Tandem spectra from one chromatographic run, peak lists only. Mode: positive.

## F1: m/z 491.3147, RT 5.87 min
very strong, above 60% of base peak: [257.1492]
strong, 25-60%: [281.1535]
medium, 5-25%: [258.1484 / 371.7174 / 275.1657 / 276.1713 / 461.0891 / 255.1194 / 191.0819 / 234.1572]

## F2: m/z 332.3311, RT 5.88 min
very strong, above 60% of base peak: [240.2660 / 91.0559 / 332.3358]
strong, 25-60%: [265.1282 / 129.1112 / 188.9829 / 206.0937 / 257.0720 / 312.0903 / 134.0679]

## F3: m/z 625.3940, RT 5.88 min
very strong, above 60% of base peak: [625.3867]
strong, 25-60%: [287.1271 / 243.1134 / 282.1363 / 413.2040 / 175.1093 / 622.4210 / 172.0543 / 350.1659 / 143.0138]

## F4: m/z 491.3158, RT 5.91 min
very strong, above 60% of base peak: [419.1620 / 336.9041 / 324.1169 / 171.0680 / 182.9707 / 286.8147 / 119.0823 / 171.0498 / 183.0973 / 222.9106]

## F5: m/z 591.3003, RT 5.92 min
very strong, above 60% of base peak: [307.1421]
strong, 25-60%: [308.1487]
medium, 5-25%: [255.1386 / 311.9709 / 174.9988 / 280.8962 / 408.7697 / 405.8453 / 317.0290 / 309.1543]

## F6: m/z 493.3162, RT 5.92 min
very strong, above 60% of base peak: [493.3130]
strong, 25-60%: [158.9267]
medium, 5-25%: [367.2759 / 370.9622 / 408.9669 / 219.1645 / 241.1036 / 452.9411 / 147.0890 / 369.1168]

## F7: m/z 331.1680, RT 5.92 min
very strong, above 60% of base peak: [219.0410]
strong, 25-60%: [240.2685 / 121.0642 / 149.0945 / 187.0145]
medium, 5-25%: [121.0978 / 275.0954 / 171.9944 / 119.0845 / 91.0543]

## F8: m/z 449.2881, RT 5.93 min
very strong, above 60% of base peak: [449.2867]
medium, 5-25%: [164.9642 / 156.0791 / 136.9386 / 192.0462 / 133.9804 / 446.3233 / 131.0021 / 87.0789 / 287.9790]

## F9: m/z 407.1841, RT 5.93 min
very strong, above 60% of base peak: [133.0665 / 405.2601]
strong, 25-60%: [366.1819 / 311.0365 / 351.1165 / 145.0946 / 268.8195 / 134.0795 / 197.9299 / 298.2218]

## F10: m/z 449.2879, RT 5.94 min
very strong, above 60% of base peak: [253.2409 / 341.2289 / 216.1136 / 242.1833 / 309.8335 / 388.8492 / 348.1910 / 273.0819 / 365.1504 / 447.3035]

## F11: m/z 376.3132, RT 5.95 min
very strong, above 60% of base peak: [311.2978]
strong, 25-60%: [102.0784 / 341.1775 / 87.1234 / 302.2002 / 121.0824 / 322.8676 / 174.0495 / 102.0945 / 162.0710]

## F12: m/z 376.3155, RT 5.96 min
very strong, above 60% of base peak: [202.1071 / 311.2895]
strong, 25-60%: [102.1008 / 110.1324 / 342.9702 / 123.1156 / 125.1013 / 131.0772 / 180.1040 / 102.0402]

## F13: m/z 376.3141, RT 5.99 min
very strong, above 60% of base peak: [102.0872]
strong, 25-60%: [369.3508 / 165.9737 / 368.3533 / 123.1158 / 109.0947 / 162.0761 / 184.1709 / 118.9195 / 326.3513]

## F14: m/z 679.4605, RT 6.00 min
very strong, above 60% of base peak: [679.4573]
strong, 25-60%: [349.2318 / 466.7869 / 623.0536 / 483.1309 / 566.5181 / 142.9400 / 311.9111 / 433.8100 / 610.5179]

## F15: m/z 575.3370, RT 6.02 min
very strong, above 60% of base peak: [299.1590]
medium, 5-25%: [300.1588 / 301.1448 / 235.1740 / 45.0215 / 62.0001 / 317.1670 / 303.1259 / 303.1536 / 308.9861]

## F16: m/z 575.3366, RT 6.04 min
very strong, above 60% of base peak: [300.1621 / 299.1593 / 315.1543]
strong, 25-60%: [301.1606 / 204.1865 / 572.7122 / 297.2358 / 161.0918 / 162.0177 / 250.9243]

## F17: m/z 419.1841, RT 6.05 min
very strong, above 60% of base peak: [419.1803]
medium, 5-25%: [258.9037 / 144.0869 / 81.0824 / 170.8970 / 262.1001 / 284.2719 / 375.1946 / 207.0004 / 216.1456]

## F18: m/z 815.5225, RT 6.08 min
very strong, above 60% of base peak: [815.5107]
strong, 25-60%: [589.3122]
medium, 5-25%: [672.8224 / 53.8943 / 318.7964 / 93.9651 / 458.1834 / 358.8490 / 609.4660 / 275.1052]

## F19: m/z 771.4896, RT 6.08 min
very strong, above 60% of base peak: [771.4824]
strong, 25-60%: [85.9717]
medium, 5-25%: [338.9386 / 598.9570 / 315.1500 / 386.1224 / 412.8401 / 155.0686 / 199.0937 / 506.8651]

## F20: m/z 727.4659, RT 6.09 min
very strong, above 60% of base peak: [727.4589]
medium, 5-25%: [287.1453 / 692.1233 / 107.9673 / 356.2296 / 561.2907 / 156.0716 / 375.2027 / 111.0367 / 232.0817]

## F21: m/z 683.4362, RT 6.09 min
very strong, above 60% of base peak: [683.4291]
medium, 5-25%: [291.1152 / 156.0691 / 216.0961 / 357.1468 / 642.9992 / 151.0451 / 495.0553 / 512.6622 / 391.1055]

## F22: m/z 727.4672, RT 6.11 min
very strong, above 60% of base peak: [727.4604]
medium, 5-25%: [375.1952 / 203.0422 / 466.0006 / 641.3464 / 155.0710 / 304.1459 / 276.8678 / 611.6057 / 281.1681]

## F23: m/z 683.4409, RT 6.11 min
very strong, above 60% of base peak: [504.2965 / 662.1065 / 597.3196 / 360.9638 / 513.4875 / 279.0480 / 258.1488 / 679.5045 / 194.1622 / 197.0824]

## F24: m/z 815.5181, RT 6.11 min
very strong, above 60% of base peak: [815.5131]
strong, 25-60%: [365.2078 / 495.7556 / 177.1090 / 556.7399 / 705.4880 / 156.9407 / 578.7783 / 191.9525 / 425.2467]

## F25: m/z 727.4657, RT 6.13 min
very strong, above 60% of base peak: [727.4569]
medium, 5-25%: [199.0937]
weak, below 5%: [183.1001 / 375.1294 / 642.3835 / 262.0971 / 721.3832 / 295.9233 / 409.4500 / 271.1655]

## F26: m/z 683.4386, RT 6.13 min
very strong, above 60% of base peak: [683.4332]
medium, 5-25%: [597.3235 / 391.1813]
weak, below 5%: [185.0742 / 331.1745 / 199.0841 / 215.1024 / 403.0114 / 287.1477 / 312.2276]

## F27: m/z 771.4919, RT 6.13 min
very strong, above 60% of base peak: [771.4805]
strong, 25-60%: [488.9803 / 301.1344]
medium, 5-25%: [478.8313 / 163.1066 / 702.9258 / 423.1353 / 306.9360 / 577.6772 / 645.3381]

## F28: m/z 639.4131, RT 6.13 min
very strong, above 60% of base peak: [639.4036]
medium, 5-25%: [553.3007 / 355.1823 / 215.0936 / 392.1826 / 258.1390 / 107.9646 / 149.0264 / 558.3896 / 155.0686]

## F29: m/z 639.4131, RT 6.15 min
very strong, above 60% of base peak: [639.4047]
medium, 5-25%: [553.2977 / 361.1883 / 199.0892 / 287.1537 / 171.0581 / 301.1419 / 554.3124 / 215.0820 / 271.1525]

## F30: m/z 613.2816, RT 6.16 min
very strong, above 60% of base peak: [335.1199 / 336.1337 / 301.1391]
strong, 25-60%: [97.9857 / 283.2663 / 274.1619 / 315.0829 / 333.2209 / 135.1001 / 339.2245]

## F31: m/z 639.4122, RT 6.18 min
very strong, above 60% of base peak: [639.4075]
medium, 5-25%: [361.1896]
weak, below 5%: [553.2973 / 301.1360 / 183.1001 / 142.0585 / 200.0984 / 554.2971 / 243.1197 / 555.3131]

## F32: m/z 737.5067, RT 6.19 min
very strong, above 60% of base peak: [737.4956]
medium, 5-25%: [425.8786 / 385.1607 / 123.0506 / 322.0527 / 390.2910 / 488.0388 / 301.1486 / 364.0292 / 304.9021]

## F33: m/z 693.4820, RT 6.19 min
very strong, above 60% of base peak: [693.4722]
medium, 5-25%: [525.2853 / 302.1564]
weak, below 5%: [317.9972 / 417.2721 / 302.3122 / 563.2681 / 369.1587 / 497.4229 / 326.1447]

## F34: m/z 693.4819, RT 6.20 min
very strong, above 60% of base peak: [419.1898 / 378.0686 / 146.0984 / 527.2302 / 498.8087 / 467.3157 / 675.3645 / 301.1393]
strong, 25-60%: [145.9036 / 414.2566]

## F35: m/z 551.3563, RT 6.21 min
very strong, above 60% of base peak: [551.3523]
medium, 5-25%: [465.2364 / 199.0909 / 466.2545 / 171.0592 / 139.0739 / 201.9854 / 369.4416 / 156.0702]
weak, below 5%: [304.1490]

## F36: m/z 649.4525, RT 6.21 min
very strong, above 60% of base peak: [649.4476]
weak, below 5%: [647.4581 / 382.1159 / 478.7874 / 481.2440 / 111.0387 / 638.8417 / 610.2177 / 145.1041 / 230.1722]

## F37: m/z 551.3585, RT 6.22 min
very strong, above 60% of base peak: [551.3537]
medium, 5-25%: [465.2475 / 111.0410 / 186.0827 / 156.0729 / 466.2524]
weak, below 5%: [303.1556 / 200.1005 / 287.1427 / 215.0880]

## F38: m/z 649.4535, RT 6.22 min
very strong, above 60% of base peak: [649.4473]
medium, 5-25%: [605.3996 / 647.1650]
weak, below 5%: [242.0504 / 464.2491 / 179.1012 / 498.1338 / 349.7902 / 233.0686 / 499.1294]

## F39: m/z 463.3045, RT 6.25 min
very strong, above 60% of base peak: [463.2997]
medium, 5-25%: [153.0528 / 220.0790 / 290.2399 / 272.8684 / 378.1852 / 421.1807 / 182.0352 / 202.8891 / 186.0748]

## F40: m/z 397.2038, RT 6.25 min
very strong, above 60% of base peak: [119.0858 / 117.0646 / 280.9531]
strong, 25-60%: [105.0690 / 355.2275 / 157.0997 / 207.1039 / 161.0920 / 248.9769 / 110.9739]

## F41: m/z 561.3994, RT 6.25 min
very strong, above 60% of base peak: [561.3942]
weak, below 5%: [253.0923 / 231.7726 / 353.7473 / 387.4026 / 400.7253 / 393.2315 / 486.3302 / 444.2068 / 289.1084]

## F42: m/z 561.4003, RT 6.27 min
very strong, above 60% of base peak: [561.3928]
weak, below 5%: [417.2845 / 48.9487 / 393.2063 / 251.0444 / 402.7957 / 493.3297 / 291.0847 / 305.1845 / 353.7171]

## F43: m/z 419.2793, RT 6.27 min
very strong, above 60% of base peak: [333.1578 / 293.1393 / 298.8339 / 197.0851 / 228.9720 / 412.0156 / 317.8482 / 315.1804]
strong, 25-60%: [155.0612 / 349.1612]

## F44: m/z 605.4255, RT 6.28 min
very strong, above 60% of base peak: [315.1901]
strong, 25-60%: [605.4198 / 316.1998]
medium, 5-25%: [586.6625 / 247.1084 / 312.1780 / 416.0006 / 398.7592 / 405.1800 / 173.0846]

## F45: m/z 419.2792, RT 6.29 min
very strong, above 60% of base peak: [419.2755]
medium, 5-25%: [294.1331 / 264.9338 / 252.8957 / 155.0669 / 276.2022 / 331.1602 / 313.1989 / 128.1158 / 199.8751]

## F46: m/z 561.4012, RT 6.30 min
very strong, above 60% of base peak: [301.1435 / 463.8714 / 479.7287 / 198.9363 / 221.9815 / 377.4497 / 502.3223 / 229.1346 / 341.2369 / 455.1420]

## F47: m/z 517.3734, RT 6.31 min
very strong, above 60% of base peak: [517.3701]
medium, 5-25%: [184.8873 / 241.1219 / 312.3187 / 117.0558 / 322.8138 / 472.1946 / 374.3508 / 158.1021 / 293.1118]

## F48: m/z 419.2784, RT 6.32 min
very strong, above 60% of base peak: [419.2751]
strong, 25-60%: [183.0326 / 292.8325 / 365.8694]
medium, 5-25%: [149.0215 / 193.1647 / 363.1409 / 379.9168 / 316.8941 / 261.0314]

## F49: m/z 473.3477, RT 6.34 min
very strong, above 60% of base peak: [473.3424]
medium, 5-25%: [470.2637 / 107.0813 / 133.0834 / 414.8728 / 223.0772 / 354.0653 / 354.7810 / 346.2032 / 281.1498]

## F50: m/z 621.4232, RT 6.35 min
very strong, above 60% of base peak: [621.4212]
strong, 25-60%: [619.4088 / 116.0395 / 436.8333 / 618.8378]
medium, 5-25%: [300.2152 / 97.0972 / 288.9120 / 345.2299 / 579.3432]

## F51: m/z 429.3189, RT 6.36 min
very strong, above 60% of base peak: [429.3166]
medium, 5-25%: [202.1047 / 154.9945 / 355.2315 / 209.0333 / 328.9948 / 225.1155 / 49.9804 / 205.1636 / 185.1178]

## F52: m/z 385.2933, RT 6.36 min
very strong, above 60% of base peak: [385.2905]
medium, 5-25%: [217.1062 / 327.1849 / 366.1786 / 311.3002 / 143.0950 / 109.0990 / 130.1585 / 368.4178 / 111.1145]

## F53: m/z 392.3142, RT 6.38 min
very strong, above 60% of base peak: [353.2127 / 206.8835 / 389.3092 / 193.1292 / 134.9130 / 296.8934 / 336.8499 / 130.9955 / 295.1161 / 231.0552]

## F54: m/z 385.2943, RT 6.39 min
very strong, above 60% of base peak: [385.2894]
strong, 25-60%: [231.0853 / 165.0545 / 278.9117 / 277.0732 / 285.1765 / 94.0192 / 202.1158]
medium, 5-25%: [157.1003 / 181.0590]

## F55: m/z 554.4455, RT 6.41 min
very strong, above 60% of base peak: [340.3164 / 283.2590]
strong, 25-60%: [123.1150]
medium, 5-25%: [284.2617 / 341.3232 / 102.0888 / 115.0347 / 151.1501 / 252.7625 / 265.2933]

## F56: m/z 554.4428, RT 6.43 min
very strong, above 60% of base peak: [340.3172]
strong, 25-60%: [283.2611 / 341.3225 / 123.1162]
medium, 5-25%: [284.2668 / 102.0895 / 102.1045 / 339.3304 / 61.0508 / 115.0353]

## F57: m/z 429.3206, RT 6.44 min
very strong, above 60% of base peak: [429.3150]
medium, 5-25%: [341.3867 / 93.0681 / 163.9489 / 385.3010 / 131.0771 / 426.3142 / 368.2259 / 408.3709 / 190.0404]

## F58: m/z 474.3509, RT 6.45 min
very strong, above 60% of base peak: [474.3495 / 472.2939]
strong, 25-60%: [382.0495 / 221.0570 / 196.9368 / 154.9768 / 150.9985 / 416.7840 / 305.1633 / 331.8812]

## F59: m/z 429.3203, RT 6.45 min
very strong, above 60% of base peak: [429.3174]
medium, 5-25%: [315.2381 / 322.8389 / 349.7637 / 180.0158 / 123.1234 / 210.9712 / 197.0626 / 202.0986 / 180.9597]

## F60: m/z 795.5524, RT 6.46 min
very strong, above 60% of base peak: [795.5453]
strong, 25-60%: [704.4037 / 592.8201]
medium, 5-25%: [464.8535 / 146.9923 / 783.6076 / 259.9424 / 349.1870 / 448.0403 / 752.7003]

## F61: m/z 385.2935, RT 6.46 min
very strong, above 60% of base peak: [385.2897]
medium, 5-25%: [312.3118 / 284.1344 / 186.1208 / 353.2977 / 279.2173 / 145.0130 / 124.1148 / 116.1016 / 202.8888]

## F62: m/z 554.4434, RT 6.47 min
very strong, above 60% of base peak: [283.2542 / 340.3258]
strong, 25-60%: [300.2875 / 290.1039 / 102.0965 / 299.1951 / 306.6917 / 356.0753 / 511.2027 / 107.0606]

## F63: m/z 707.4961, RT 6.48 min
very strong, above 60% of base peak: [707.4894]
weak, below 5%: [311.2962 / 214.1168 / 133.0926 / 173.0898 / 705.1862 / 273.1839 / 609.1073 / 158.9642 / 618.4764]

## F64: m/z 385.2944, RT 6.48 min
very strong, above 60% of base peak: [385.2892]
medium, 5-25%: [177.1115 / 315.1570 / 293.8827 / 174.1257 / 369.1626 / 113.9584 / 146.0937 / 179.8477 / 309.1998]

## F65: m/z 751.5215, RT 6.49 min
very strong, above 60% of base peak: [751.5162]
medium, 5-25%: [517.3281 / 549.7971 / 184.1682 / 311.2935 / 249.1463 / 639.8134 / 643.1254 / 452.8690 / 317.1424]

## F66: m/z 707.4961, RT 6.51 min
very strong, above 60% of base peak: [707.4905]
medium, 5-25%: [148.9950 / 196.1531]
weak, below 5%: [479.0630 / 508.3811 / 368.3346 / 315.1891 / 325.9654 / 371.1427 / 705.7841]

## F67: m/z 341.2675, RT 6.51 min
very strong, above 60% of base peak: [312.1785 / 118.0962 / 213.1017 / 149.1189 / 212.8868 / 229.0987 / 233.1078 / 323.2364 / 139.1134 / 158.9293]

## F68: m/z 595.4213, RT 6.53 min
very strong, above 60% of base peak: [309.2010]
strong, 25-60%: [311.2070]
medium, 5-25%: [109.9154 / 371.1618 / 179.1758 / 233.1868 / 310.2005 / 133.0871 / 574.7344 / 158.9619]

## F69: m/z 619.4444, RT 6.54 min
very strong, above 60% of base peak: [619.4370]
weak, below 5%: [438.2278 / 579.9760 / 138.0216 / 188.9420 / 127.9065 / 535.1209 / 375.6850 / 460.4914 / 437.2538]

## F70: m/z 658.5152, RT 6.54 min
very strong, above 60% of base peak: [133.0835 / 259.0963 / 343.6897 / 177.1195 / 300.9159]
strong, 25-60%: [509.3509 / 322.0565 / 374.9562 / 134.0888 / 481.2693]

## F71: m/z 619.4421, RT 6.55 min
very strong, above 60% of base peak: [619.4384]
weak, below 5%: [438.2429 / 437.2358 / 611.0745 / 425.1648 / 491.2149 / 610.9121 / 180.2325 / 506.6729 / 335.1461]

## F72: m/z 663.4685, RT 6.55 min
very strong, above 60% of base peak: [663.4670]
medium, 5-25%: [390.0085 / 266.9011 / 390.3033 / 608.3959 / 495.3127 / 608.4843 / 447.7841 / 421.8266 / 483.2540]

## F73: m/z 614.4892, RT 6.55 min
very strong, above 60% of base peak: [133.0868 / 368.3539]
strong, 25-60%: [311.2918 / 209.1887 / 102.0886 / 496.0749 / 134.0889 / 463.6664 / 161.1325 / 183.1003]

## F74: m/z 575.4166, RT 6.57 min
very strong, above 60% of base peak: [575.4096]
weak, below 5%: [393.2094 / 293.1739 / 570.5294 / 475.2283 / 457.7582 / 163.0459 / 568.5676 / 141.9473 / 426.1547]

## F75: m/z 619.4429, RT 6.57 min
very strong, above 60% of base peak: [619.4341]
medium, 5-25%: [227.1929 / 335.1827 / 571.9089 / 297.0651]
weak, below 5%: [528.7178 / 309.1940 / 380.2205 / 611.5719 / 228.9604]

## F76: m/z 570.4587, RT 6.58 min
very strong, above 60% of base peak: [368.3486 / 311.2938]
strong, 25-60%: [133.0835 / 369.3469 / 102.0934 / 394.3548 / 327.2066 / 128.1071 / 190.9255 / 95.0896]

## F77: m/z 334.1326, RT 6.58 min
very strong, above 60% of base peak: [266.1316]
strong, 25-60%: [238.0975 / 267.1301 / 129.0799 / 147.0723 / 227.1749 / 281.1562 / 181.0753 / 214.0823 / 119.0804]

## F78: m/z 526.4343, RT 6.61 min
very strong, above 60% of base peak: [133.0852 / 348.7862 / 177.1092 / 242.9247 / 233.1445 / 123.1170 / 299.2233 / 431.1078 / 226.8630 / 258.1395]

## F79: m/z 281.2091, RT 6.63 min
very strong, above 60% of base peak: [149.0228 / 184.1104]
strong, 25-60%: [197.1188 / 156.8852 / 111.0368 / 204.0532 / 173.0428 / 78.9354 / 217.8671 / 247.1650]

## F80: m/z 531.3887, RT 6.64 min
very strong, above 60% of base peak: [531.3814]
strong, 25-60%: [325.1679]
medium, 5-25%: [411.7854 / 134.9868 / 324.9132 / 102.0885 / 207.0866 / 189.1144 / 109.1010 / 323.2470]

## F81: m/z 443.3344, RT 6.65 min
very strong, above 60% of base peak: [443.3280]
medium, 5-25%: [353.3467 / 298.2219 / 117.0538 / 242.8468 / 425.3820 / 158.8239 / 257.1264 / 156.1363 / 288.1784]

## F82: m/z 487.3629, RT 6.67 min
very strong, above 60% of base peak: [487.3585]
medium, 5-25%: [108.0826 / 343.8889 / 416.7196 / 485.4526 / 269.2212 / 394.3004 / 122.0525 / 185.8196 / 282.1051]

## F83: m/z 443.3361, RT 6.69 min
very strong, above 60% of base peak: [443.3331]
medium, 5-25%: [149.0340 / 179.9975 / 166.1612 / 191.0878 / 155.8780 / 337.1862 / 281.9715 / 379.7859 / 427.0221]

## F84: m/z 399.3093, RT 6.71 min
very strong, above 60% of base peak: [399.3062]
medium, 5-25%: [202.1217 / 242.1343 / 224.1074 / 217.0976 / 329.8547 / 334.9095 / 391.6732 / 201.0705 / 145.0997]

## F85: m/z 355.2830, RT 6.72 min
very strong, above 60% of base peak: [355.2817]
strong, 25-60%: [125.8910 / 224.0686 / 171.0979 / 210.0967 / 117.0539 / 185.1206 / 231.2006 / 152.8167 / 212.1037]

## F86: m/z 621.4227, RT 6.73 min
very strong, above 60% of base peak: [309.2017 / 303.9589 / 405.7338 / 428.7350 / 187.1001 / 303.1682 / 406.1870 / 565.3592 / 218.0730 / 417.2446]

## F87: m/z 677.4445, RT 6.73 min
very strong, above 60% of base peak: [677.4456]
strong, 25-60%: [485.7780 / 103.0745 / 354.7929 / 628.2924]
medium, 5-25%: [610.3027 / 505.3615 / 625.1582 / 259.1254 / 477.7179]

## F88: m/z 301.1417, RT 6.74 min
very strong, above 60% of base peak: [166.0161 / 124.9702]
strong, 25-60%: [117.9514 / 195.1008 / 167.0269 / 97.9247 / 182.0971 / 216.0670 / 207.1182 / 241.1563]

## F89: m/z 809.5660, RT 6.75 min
very strong, above 60% of base peak: [809.5627]
medium, 5-25%: [370.8514 / 297.2776 / 261.9073 / 613.3299 / 115.0725 / 427.4620 / 413.2733 / 362.9102 / 483.0220]

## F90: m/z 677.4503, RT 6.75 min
very strong, above 60% of base peak: [677.4415]
strong, 25-60%: [392.2679 / 249.1623 / 226.9588 / 175.0621 / 313.1253 / 488.6903 / 295.1707 / 592.6514 / 379.9796]

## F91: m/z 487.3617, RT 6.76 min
very strong, above 60% of base peak: [487.3553]
strong, 25-60%: [485.0934 / 395.2300 / 484.4448 / 337.1677 / 337.8844 / 115.1280]
medium, 5-25%: [133.0973 / 193.8822 / 314.9807]

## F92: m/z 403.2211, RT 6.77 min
very strong, above 60% of base peak: [163.0088]
strong, 25-60%: [217.0197 / 165.0054]
medium, 5-25%: [130.0313 / 141.8500 / 289.1187 / 153.8172 / 193.0572 / 400.3163 / 330.3173]

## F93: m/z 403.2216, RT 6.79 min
very strong, above 60% of base peak: [163.0098]
strong, 25-60%: [217.0221]
medium, 5-25%: [165.0061 / 164.0079 / 219.0145 / 216.2514 / 133.8516 / 161.1376 / 400.3074 / 165.0291]

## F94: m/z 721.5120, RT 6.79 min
very strong, above 60% of base peak: [721.5065]
medium, 5-25%: [719.4610 / 132.9803 / 654.6608 / 457.0259 / 392.2010 / 89.0571 / 330.7625 / 403.8915 / 330.0932]

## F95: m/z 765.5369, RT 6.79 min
very strong, above 60% of base peak: [765.5300]
medium, 5-25%: [115.9689 / 637.4150 / 129.9882 / 248.0953 / 468.3972 / 671.7808 / 333.7800 / 392.9385 / 413.2816]

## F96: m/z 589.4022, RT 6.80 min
very strong, above 60% of base peak: [589.3942]
strong, 25-60%: [121.1001 / 249.8572 / 502.0912 / 355.3141 / 587.2853 / 77.9289 / 156.0892 / 403.8395]
medium, 5-25%: [177.1091]

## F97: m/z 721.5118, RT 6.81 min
very strong, above 60% of base peak: [721.5036]
medium, 5-25%: [424.3360]
weak, below 5%: [226.9407 / 392.2283 / 521.3472 / 186.0857 / 271.8927 / 356.2599 / 568.0876 / 408.2670]

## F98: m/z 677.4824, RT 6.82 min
very strong, above 60% of base peak: [677.4791]
weak, below 5%: [313.8230 / 655.3989 / 479.2585 / 353.6873 / 458.6524 / 483.2669 / 496.0303 / 331.2040 / 341.8067]

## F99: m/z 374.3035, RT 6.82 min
very strong, above 60% of base peak: [206.0568 / 291.2444 / 185.1122 / 312.2296 / 224.1041 / 357.0266 / 333.8172 / 356.1997 / 158.9870 / 171.0950]

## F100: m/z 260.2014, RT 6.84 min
very strong, above 60% of base peak: [245.1781 / 246.1732 / 244.1676]
strong, 25-60%: [143.0853 / 125.1148 / 242.1557 / 230.1410 / 171.1029 / 158.9544 / 106.0663]

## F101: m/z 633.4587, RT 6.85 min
very strong, above 60% of base peak: [633.4528]
weak, below 5%: [437.2220 / 48.9500 / 387.1561 / 476.7214 / 507.7484 / 133.0835 / 239.8660 / 419.2181 / 250.1087]

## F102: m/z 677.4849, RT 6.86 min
very strong, above 60% of base peak: [677.4788]
medium, 5-25%: [320.8111 / 322.9072 / 377.3572 / 472.0482 / 268.8392 / 238.9636 / 385.1610 / 399.2285 / 545.2415]

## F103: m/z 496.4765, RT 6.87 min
very strong, above 60% of base peak: [396.3804 / 141.9922]
strong, 25-60%: [162.1345 / 238.0844 / 239.0990 / 185.1095 / 356.3650 / 340.3106 / 360.9751 / 121.1022]

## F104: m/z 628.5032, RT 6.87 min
very strong, above 60% of base peak: [133.0842 / 247.0897 / 561.3239]
strong, 25-60%: [200.8614 / 547.2334 / 421.1929 / 220.8447 / 391.3025 / 448.3104 / 343.1696]

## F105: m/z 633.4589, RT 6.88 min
very strong, above 60% of base peak: [633.4523]
weak, below 5%: [437.2294 / 576.8452 / 631.4926 / 135.0886 / 627.2091 / 314.1932 / 393.2064 / 256.0009 / 308.2905]

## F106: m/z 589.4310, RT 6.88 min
very strong, above 60% of base peak: [589.4270]
medium, 5-25%: [393.1852 / 242.0441]
weak, below 5%: [301.1989 / 352.7146 / 184.8847 / 393.2123 / 203.1783 / 467.1569 / 403.4631]

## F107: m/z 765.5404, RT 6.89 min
very strong, above 60% of base peak: [190.1395 / 417.2154 / 317.1956 / 353.0923 / 278.1641 / 526.2393 / 293.1598 / 760.9417 / 226.9586 / 461.1321]

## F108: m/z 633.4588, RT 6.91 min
very strong, above 60% of base peak: [633.4613 / 137.0529 / 470.2165 / 217.0716 / 269.2343 / 53.0241 / 248.8104 / 600.4000 / 177.1275 / 302.1601]

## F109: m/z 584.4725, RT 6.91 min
very strong, above 60% of base peak: [133.0857 / 368.3602 / 176.1435 / 314.9488 / 582.4617 / 177.1037 / 452.8820 / 157.0804 / 294.1730]
strong, 25-60%: [301.2060]

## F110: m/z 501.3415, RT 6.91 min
very strong, above 60% of base peak: [111.0766 / 276.2323 / 254.9579 / 315.3021 / 246.8458 / 367.2112 / 499.3517 / 303.1193 / 310.2403 / 435.3330]

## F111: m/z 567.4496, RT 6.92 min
very strong, above 60% of base peak: [565.4030 / 564.3697]
strong, 25-60%: [133.0802 / 403.2154 / 362.1673 / 302.1394 / 333.1411 / 84.0667 / 564.4595 / 233.8529]

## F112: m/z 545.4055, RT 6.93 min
very strong, above 60% of base peak: [545.3984]
weak, below 5%: [140.8867 / 307.1942 / 176.1300 / 276.8413 / 275.1219 / 501.3863 / 207.8779 / 368.3487 / 349.1716]

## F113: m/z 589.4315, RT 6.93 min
very strong, above 60% of base peak: [231.1609 / 255.1705 / 278.1078 / 184.8875 / 393.2104 / 201.1153 / 214.1140 / 338.9608 / 371.1234 / 155.0662]

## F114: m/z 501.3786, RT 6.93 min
very strong, above 60% of base peak: [501.3723]
medium, 5-25%: [305.1471 / 184.8902 / 262.9841 / 285.1152 / 147.0793 / 234.9011 / 189.1664 / 245.1537 / 327.3070]

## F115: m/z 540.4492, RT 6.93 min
very strong, above 60% of base peak: [133.0838 / 296.7628 / 508.8793 / 388.2296]
strong, 25-60%: [166.9908 / 229.0715 / 301.1403 / 371.2188 / 420.0377 / 453.2039]

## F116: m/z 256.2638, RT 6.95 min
very strong, above 60% of base peak: [210.1292 / 219.0966 / 135.1140 / 121.0912 / 158.0071 / 142.1202 / 230.8794 / 168.0830 / 172.1666]
strong, 25-60%: [105.0682]

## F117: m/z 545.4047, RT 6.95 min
very strong, above 60% of base peak: [545.3981]
medium, 5-25%: [289.1589 / 395.9699 / 471.2914 / 349.2094 / 507.3625 / 489.8565 / 105.0641 / 322.2064 / 412.7268]

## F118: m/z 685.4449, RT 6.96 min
very strong, above 60% of base peak: [683.4485 / 683.4357 / 158.0872 / 354.0795 / 185.0173 / 283.2763 / 309.2032 / 215.1169 / 429.2783 / 440.2134]

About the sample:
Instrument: maXis
Study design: A library of known pharmacologically active compounds was pooled by plate row and analysed by LC-MS/MS to build reference spectra for a spectral library. Each run holds a pool of compounds from one library stock plate, with no biological comparison.
Run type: standard
Dose: 10 µM
Extract: methanol
Project: NIH Pharmacologically Active Library
